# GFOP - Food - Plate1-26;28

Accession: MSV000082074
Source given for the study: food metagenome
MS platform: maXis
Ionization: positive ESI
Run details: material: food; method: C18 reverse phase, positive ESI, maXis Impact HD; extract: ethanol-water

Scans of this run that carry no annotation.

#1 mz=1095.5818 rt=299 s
+++ > 20 %: m/z 120.082, 136.077, 159.093, 183.152, 415.239
++ 5–20 %: m/z 211.147, 212.104, 313.154, 340.164, 583.330

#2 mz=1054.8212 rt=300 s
+++ > 20 %: m/z 120.082, 136.077, 159.093, 183.152, 292.134, 415.241, 428.221, 635.860, 647.352, 1054.820

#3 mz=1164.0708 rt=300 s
+++ > 20 %: m/z 136.077, 183.152, 205.100, 211.147, 313.156, 415.241, 416.243, 534.227, 951.475, 1158.545

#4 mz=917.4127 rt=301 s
+++ > 20 %: m/z 120.082, 136.077, 159.094, 188.072
++ 5–20 %: m/z 86.097, 183.151, 197.131, 212.106, 217.136, 884.456

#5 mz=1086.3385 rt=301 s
+++ > 20 %: m/z 120.081, 136.077, 159.094, 183.152, 188.072, 415.240
++ 5–20 %: m/z 211.147, 212.107, 313.156, 534.230

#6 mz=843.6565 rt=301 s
+++ > 20 %: m/z 86.097, 120.082, 136.077, 188.073
++ 5–20 %: m/z 70.066, 129.104, 159.094, 183.152, 217.136, 226.122

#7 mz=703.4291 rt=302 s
+++ > 20 %: m/z 86.097, 136.076, 181.099, 199.183, 227.179, 231.173, 258.112, 292.133, 421.178, 647.350

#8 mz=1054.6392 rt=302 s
+++ > 20 %: m/z 136.077, 227.178, 292.134, 421.178, 441.314, 518.306, 647.350, 1054.638
++ 5–20 %: m/z 199.184, 648.354

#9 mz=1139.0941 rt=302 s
+++ > 20 %: m/z 86.097, 120.082, 136.077, 159.094, 183.152, 188.074, 211.148, 244.132, 313.157, 415.241

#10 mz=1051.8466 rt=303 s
+++ > 20 %: m/z 136.077, 183.152, 199.184, 227.179, 292.133, 421.178, 441.315, 518.306, 647.351, 648.350

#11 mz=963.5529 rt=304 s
+++ > 20 %: m/z 86.097, 120.082, 136.077, 169.136, 183.152, 188.072, 197.132, 211.147, 231.174
++ 5–20 %: m/z 159.093

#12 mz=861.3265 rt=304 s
+++ > 20 %: m/z 120.082, 136.077, 159.094, 183.151, 188.073, 197.131
++ 5–20 %: m/z 205.101, 212.106, 226.122, 340.167

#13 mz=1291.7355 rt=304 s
+++ > 20 %: m/z 136.077, 159.094, 183.153, 211.147, 340.167, 415.241, 416.242, 638.362, 1105.969, 1106.303

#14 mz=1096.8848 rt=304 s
+++ > 20 %: m/z 120.082, 136.078, 159.094, 183.152, 188.074, 211.147, 313.156, 415.242, 534.230
++ 5–20 %: m/z 205.100

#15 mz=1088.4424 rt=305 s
+++ > 20 %: m/z 120.082, 136.077, 159.094, 183.152, 188.074, 211.147, 313.155, 415.242, 534.230
++ 5–20 %: m/z 212.106

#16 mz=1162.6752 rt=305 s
+++ > 20 %: m/z 120.083, 136.078, 169.136, 183.152, 197.131, 211.146, 340.167, 415.240, 730.968, 933.558

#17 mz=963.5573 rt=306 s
+++ > 20 %: m/z 86.098, 120.082, 136.078, 169.135, 183.152, 197.132, 217.137, 583.333, 657.335, 884.470

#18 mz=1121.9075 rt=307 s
+++ > 20 %: m/z 86.097, 120.082, 136.077, 169.136, 197.131, 211.147, 231.174, 441.315, 730.967, 731.472

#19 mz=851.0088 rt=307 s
+++ > 20 %: m/z 86.097, 120.082, 129.104, 136.078, 169.137, 197.132, 217.137, 226.122, 245.132, 583.335

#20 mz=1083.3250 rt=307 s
+++ > 20 %: m/z 86.097, 120.082, 136.078, 169.137, 183.152, 197.132, 226.123, 638.364, 884.465, 1032.629

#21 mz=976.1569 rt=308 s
+++ > 20 %: m/z 86.097, 120.083, 136.078, 169.136, 183.152, 197.132, 217.137, 226.122, 245.132, 340.169

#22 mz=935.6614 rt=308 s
+++ > 20 %: m/z 86.097, 120.082, 136.078, 169.136, 183.153, 197.132, 217.138, 226.122, 245.132, 340.168

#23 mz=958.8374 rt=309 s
+++ > 20 %: m/z 86.097, 120.082, 136.078, 169.136, 197.132, 217.138, 226.123, 245.133, 657.333, 884.469

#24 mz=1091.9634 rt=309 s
+++ > 20 %: m/z 120.082, 136.077, 169.137, 197.132, 217.137, 340.168, 638.364, 884.466, 983.536, 1032.632

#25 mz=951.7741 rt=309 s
+++ > 20 %: m/z 86.098, 120.082, 136.077, 169.137, 197.132, 217.137, 226.123, 245.133, 657.334, 884.466

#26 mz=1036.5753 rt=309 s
+++ > 20 %: m/z 86.098, 120.082, 136.078, 169.136, 197.132, 217.137, 226.123, 340.167, 884.462, 1032.630

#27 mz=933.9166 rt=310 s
+++ > 20 %: m/z 70.066, 86.098, 120.083, 136.078, 169.136, 183.152, 197.132, 217.136, 226.123, 245.133

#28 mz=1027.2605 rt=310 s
+++ > 20 %: m/z 86.098, 120.082, 136.078, 169.136, 197.131, 217.136, 226.122, 340.168, 365.227, 638.362

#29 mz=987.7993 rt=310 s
+++ > 20 %: m/z 86.098, 120.083, 136.077, 169.136, 197.132, 226.123, 231.174, 742.388, 742.891, 743.391

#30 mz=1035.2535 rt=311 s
+++ > 20 %: m/z 120.082, 136.077, 169.136, 197.131, 217.137, 245.132, 340.167, 657.335, 884.467, 983.533

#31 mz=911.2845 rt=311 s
+++ > 20 %: m/z 86.098, 120.082, 136.077, 169.136, 197.132, 217.137, 226.123, 742.388, 742.890, 884.467

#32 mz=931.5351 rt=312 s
+++ > 20 %: m/z 86.098, 120.082, 136.077, 143.120, 169.137, 183.152, 197.132, 231.175, 649.337, 649.836

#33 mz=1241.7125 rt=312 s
+++ > 20 %: m/z 441.317, 649.334, 730.969, 807.924, 864.468, 921.515, 1131.101, 1131.598, 1151.717, 1241.712

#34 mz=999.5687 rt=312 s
+++ > 20 %: m/z 86.097, 120.082, 136.078, 169.136, 197.131, 217.137, 226.124, 340.169, 583.338, 884.466

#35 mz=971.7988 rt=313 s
+++ > 20 %: m/z 86.098, 120.083, 136.078, 169.136, 197.133, 217.137, 226.123, 231.173, 245.131, 884.468

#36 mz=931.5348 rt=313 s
+++ > 20 %: m/z 86.097, 120.082, 136.077, 143.120, 169.136, 197.132, 231.175, 233.133, 649.334, 779.413

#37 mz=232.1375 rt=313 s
+++ > 20 %: m/z 189.082, 204.105
++ 5–20 %: m/z 135.107, 160.078, 161.084, 162.092, 175.102, 176.111, 205.108, 232.137

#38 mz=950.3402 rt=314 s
+++ > 20 %: m/z 86.098, 120.082, 136.078, 169.135, 197.132, 217.137, 245.133, 340.169, 583.333, 884.465

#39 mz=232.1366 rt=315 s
+++ > 20 %: m/z 189.082, 204.105
++ 5–20 %: m/z 135.106, 161.086, 175.102, 176.109, 205.108, 232.135
+ ≤ 5 %: m/z 162.095, 174.088

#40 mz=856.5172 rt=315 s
+++ > 20 %: m/z 86.098, 120.083, 136.077, 169.135, 183.152, 197.130, 217.137, 226.123, 231.174, 245.132

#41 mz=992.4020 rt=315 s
+++ > 20 %: m/z 86.097, 120.082, 136.078, 169.136, 197.132, 217.137, 226.123, 231.174, 340.168, 884.465

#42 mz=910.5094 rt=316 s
+++ > 20 %: m/z 70.066, 86.098, 120.082, 136.077, 169.136, 183.152, 197.133, 217.138, 340.167, 884.464

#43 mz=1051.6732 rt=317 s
+++ > 20 %: m/z 120.082, 136.077, 169.136, 185.094, 197.131, 217.137, 231.174, 233.099, 245.131, 714.394

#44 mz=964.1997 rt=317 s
+++ > 20 %: m/z 86.098, 120.082, 136.077, 169.136, 185.094, 197.132, 217.137, 231.174, 233.100, 245.133

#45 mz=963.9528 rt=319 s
+++ > 20 %: m/z 86.097, 120.082, 136.077, 169.136, 185.095, 197.132, 217.137, 231.174, 233.099, 245.132

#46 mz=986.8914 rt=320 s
+++ > 20 %: m/z 86.097, 120.082, 136.077, 169.136, 197.131, 211.146, 231.174, 245.133, 292.133, 730.968

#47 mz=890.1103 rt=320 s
+++ > 20 %: m/z 86.097, 120.082, 136.076, 169.135, 183.152, 187.147, 217.137, 231.174, 233.098, 245.132

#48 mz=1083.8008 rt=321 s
+++ > 20 %: m/z 86.097, 120.082, 136.078, 169.136, 183.152, 197.131, 211.146, 231.174, 395.238, 489.242

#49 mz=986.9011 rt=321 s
+++ > 20 %: m/z 86.097, 120.082, 136.078, 169.137, 197.131, 231.173, 258.111, 292.134, 441.315, 730.965

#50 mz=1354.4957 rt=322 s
+++ > 20 %: m/z 136.077, 231.174, 441.314, 489.243, 730.966, 731.468, 1105.586, 1105.838, 1151.714, 1152.718

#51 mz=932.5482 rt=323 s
+++ > 20 %: m/z 136.077, 169.136, 197.131, 231.174, 258.110, 441.315, 667.857, 668.360, 801.447, 914.537

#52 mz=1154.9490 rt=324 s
+++ > 20 %: m/z 120.082, 136.077, 217.136, 231.173, 245.132, 714.394, 730.966, 731.468, 875.427, 1151.712

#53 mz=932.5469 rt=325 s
+++ > 20 %: m/z 136.077, 169.136, 197.131, 231.174, 292.133, 441.315, 667.856, 668.358, 801.448, 914.534

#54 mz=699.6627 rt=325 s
+++ > 20 %: m/z 86.097, 136.077, 169.137, 197.131, 231.173, 258.111, 292.133, 339.207, 410.248, 688.359

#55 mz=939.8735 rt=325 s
+++ > 20 %: m/z 86.097, 136.076, 169.135, 183.151, 197.130, 211.147, 231.174, 342.191, 541.288, 939.874

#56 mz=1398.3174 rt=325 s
+++ > 20 %: m/z 541.290, 801.448, 1398.316
++ 5–20 %: m/z 339.209, 441.315, 470.251, 688.360, 802.445, 914.533, 1151.713

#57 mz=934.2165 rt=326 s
+++ > 20 %: m/z 136.077, 169.136, 197.131, 231.174, 292.133, 441.314, 667.855, 730.965, 801.447, 914.532

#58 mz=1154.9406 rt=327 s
+++ > 20 %: m/z 120.082, 136.077, 169.136, 197.131, 217.137, 231.173, 714.395, 730.967, 875.423, 1151.714

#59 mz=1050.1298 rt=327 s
+++ > 20 %: m/z 120.082, 136.077, 169.136, 197.131, 217.136, 226.160, 231.174, 245.131, 395.235, 714.395

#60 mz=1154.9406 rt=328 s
+++ > 20 %: m/z 120.082, 136.077, 169.136, 217.137, 226.157, 231.174, 441.315, 714.394, 875.429, 1151.714

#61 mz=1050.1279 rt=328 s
+++ > 20 %: m/z 86.098, 120.081, 136.077, 169.137, 197.130, 217.136, 226.159, 231.172, 395.235, 714.393

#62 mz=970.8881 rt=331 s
+++ > 20 %: m/z 136.077, 169.136, 183.152, 211.148, 231.173, 339.208, 344.133, 410.246, 441.314, 656.318

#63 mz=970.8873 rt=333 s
+++ > 20 %: m/z 86.098, 136.077, 169.136, 183.152, 197.130, 211.146, 231.174, 292.132, 339.208, 410.249

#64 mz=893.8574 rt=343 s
+++ > 20 %: m/z 120.080, 136.077, 197.131, 211.144, 231.173, 353.186, 424.225, 431.283, 571.298, 684.388

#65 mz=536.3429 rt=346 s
+++ > 20 %: m/z 104.108, 184.076, 518.331
++ 5–20 %: m/z 185.077, 519.335
+ ≤ 5 %: m/z 86.098, 125.003, 500.320

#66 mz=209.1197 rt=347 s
+++ > 20 %: m/z 125.061, 151.077, 153.056, 168.079
++ 5–20 %: m/z 110.037, 119.049, 133.067, 147.047, 179.073, 194.094

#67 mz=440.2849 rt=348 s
+++ > 20 %: m/z 184.075
++ 5–20 %: m/z 104.108, 125.001, 185.079, 257.213, 440.285
+ ≤ 5 %: m/z 86.097

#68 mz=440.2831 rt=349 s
+++ > 20 %: m/z 184.075
++ 5–20 %: m/z 104.107, 125.001, 185.082, 257.215, 440.282
+ ≤ 5 %: m/z 184.042, 258.220, 422.268

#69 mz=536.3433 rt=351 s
+++ > 20 %: m/z 184.076
++ 5–20 %: m/z 104.107, 125.002, 185.080, 518.334
+ ≤ 5 %: m/z 520.347, 534.324

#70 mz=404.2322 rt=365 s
+++ > 20 %: m/z 155.072, 173.082, 387.209
++ 5–20 %: m/z 111.044, 129.056, 174.085, 197.119, 259.157, 388.212
+ ≤ 5 %: m/z 101.060

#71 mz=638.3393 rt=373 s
+++ > 20 %: m/z 335.263, 336.267
++ 5–20 %: m/z 188.095, 220.039
+ ≤ 5 %: m/z 121.102, 268.064, 286.988

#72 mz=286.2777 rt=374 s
+++ > 20 %: m/z 227.203
++ 5–20 %: m/z 135.046, 201.058, 228.207
+ ≤ 5 %: m/z 286.280

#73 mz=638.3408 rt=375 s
+++ > 20 %: m/z 335.263, 336.266
++ 5–20 %: m/z 188.096, 220.041
+ ≤ 5 %: m/z 121.101, 268.065, 286.073

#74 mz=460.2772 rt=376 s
+++ > 20 %: m/z 119.086, 135.082
++ 5–20 %: m/z 107.087, 120.090, 129.056, 136.086, 281.143, 415.219
+ ≤ 5 %: m/z 111.047, 147.066

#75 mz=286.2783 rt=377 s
+++ > 20 %: m/z 227.203
++ 5–20 %: m/z 135.045, 201.054, 228.207
+ ≤ 5 %: m/z 115.055, 286.276

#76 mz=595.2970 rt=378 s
+++ > 20 %: m/z 335.263, 336.266
++ 5–20 %: m/z 98.984, 133.103, 155.011, 173.022, 261.041, 261.225, 335.078
+ ≤ 5 %: m/z 121.102

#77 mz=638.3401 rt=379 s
+++ > 20 %: m/z 188.094, 335.263, 336.266, 554.295
++ 5–20 %: m/z 122.060, 140.072, 152.072, 206.104, 536.284, 555.298

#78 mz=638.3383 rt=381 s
+++ > 20 %: m/z 152.073, 188.094, 335.263, 336.265, 554.296
++ 5–20 %: m/z 122.061, 140.072, 206.104, 536.284, 555.299

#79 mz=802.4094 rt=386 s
+++ > 20 %: m/z 152.072, 337.278, 556.311, 557.312
++ 5–20 %: m/z 188.095, 338.282, 538.300, 586.320, 604.332, 766.388

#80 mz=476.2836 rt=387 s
+++ > 20 %: m/z 304.268, 335.263, 336.267
++ 5–20 %: m/z 95.085, 107.088, 121.103, 173.022, 184.073, 261.223, 305.269

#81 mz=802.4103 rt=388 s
+++ > 20 %: m/z 337.278, 338.280, 556.310, 557.314
++ 5–20 %: m/z 152.071, 188.094, 350.149, 538.298, 586.322, 604.331

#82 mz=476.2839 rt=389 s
+++ > 20 %: m/z 306.281, 335.262, 336.267
++ 5–20 %: m/z 79.059, 93.070, 95.083, 184.076, 304.265, 305.269, 307.286

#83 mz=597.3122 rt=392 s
+++ > 20 %: m/z 337.278, 338.282
++ 5–20 %: m/z 155.012, 263.240, 335.078
+ ≤ 5 %: m/z 98.985, 173.023, 261.040

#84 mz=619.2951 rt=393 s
+++ > 20 %: m/z 283.022, 337.278, 439.228, 477.998, 540.013, 619.294
++ 5–20 %: m/z 265.012, 338.282, 457.236, 558.022

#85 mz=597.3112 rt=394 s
+++ > 20 %: m/z 337.278, 338.282
++ 5–20 %: m/z 155.012, 263.240
+ ≤ 5 %: m/z 98.985, 173.023, 261.040, 335.079

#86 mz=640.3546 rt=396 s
+++ > 20 %: m/z 188.093, 337.278, 338.281, 556.311
++ 5–20 %: m/z 122.061, 152.072, 206.104, 538.300, 557.315, 604.333

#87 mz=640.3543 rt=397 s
+++ > 20 %: m/z 188.094, 337.278, 338.282, 556.312
++ 5–20 %: m/z 122.061, 152.072, 206.105, 220.040, 538.301, 557.315

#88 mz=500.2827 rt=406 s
+++ > 20 %: m/z 337.281, 457.239, 458.243
++ 5–20 %: m/z 120.968, 195.003, 338.281, 377.273, 439.233, 473.206, 500.281

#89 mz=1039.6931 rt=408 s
+++ > 20 %: m/z 520.348, 521.352
++ 5–20 %: m/z 104.108, 184.076, 522.354, 1039.690
+ ≤ 5 %: m/z 502.337

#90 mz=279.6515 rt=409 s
+++ > 20 %: m/z 104.109, 154.945, 184.075, 198.971, 216.981
++ 5–20 %: m/z 125.002, 149.014, 172.953, 190.965, 210.970

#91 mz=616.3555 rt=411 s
+++ > 20 %: m/z 188.094, 313.278, 314.281, 532.310
++ 5–20 %: m/z 152.072, 220.040, 514.298, 533.312, 540.016, 580.331

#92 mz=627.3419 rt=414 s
+++ > 20 %: m/z 465.287, 624.043, 627.343
++ 5–20 %: m/z 185.046, 203.055, 383.323, 411.353, 447.278, 466.293, 467.417

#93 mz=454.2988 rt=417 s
+++ > 20 %: m/z 313.278, 314.281, 451.236, 452.240
++ 5–20 %: m/z 282.282
+ ≤ 5 %: m/z 239.240, 283.288

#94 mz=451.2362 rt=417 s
+++ > 20 %: m/z 313.279, 451.237
++ 5–20 %: m/z 282.282, 314.281
+ ≤ 5 %: m/z 155.011

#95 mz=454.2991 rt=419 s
+++ > 20 %: m/z 313.277, 314.280, 451.236, 452.240
++ 5–20 %: m/z 155.012, 282.283
+ ≤ 5 %: m/z 98.985, 283.284, 315.284

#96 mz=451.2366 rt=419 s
+++ > 20 %: m/z 313.278, 451.237
++ 5–20 %: m/z 282.284, 314.279
+ ≤ 5 %: m/z 155.013

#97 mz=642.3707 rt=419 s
+++ > 20 %: m/z 188.093, 339.294, 340.297, 558.327
++ 5–20 %: m/z 140.071, 152.072, 206.105, 294.078, 540.316, 559.331

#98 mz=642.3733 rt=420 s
+++ > 20 %: m/z 188.094, 339.294, 340.298, 558.328
++ 5–20 %: m/z 140.072, 152.071, 206.105, 294.078, 540.316, 559.331

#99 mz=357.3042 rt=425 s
+++ > 20 %: m/z 83.087, 93.071, 97.102, 109.101, 121.101, 135.117, 149.133, 247.245, 265.255, 339.293

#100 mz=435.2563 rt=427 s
+++ > 20 %: m/z 98.984, 155.012, 263.239, 337.278, 338.281
++ 5–20 %: m/z 81.071, 95.086, 109.103, 173.023, 245.229
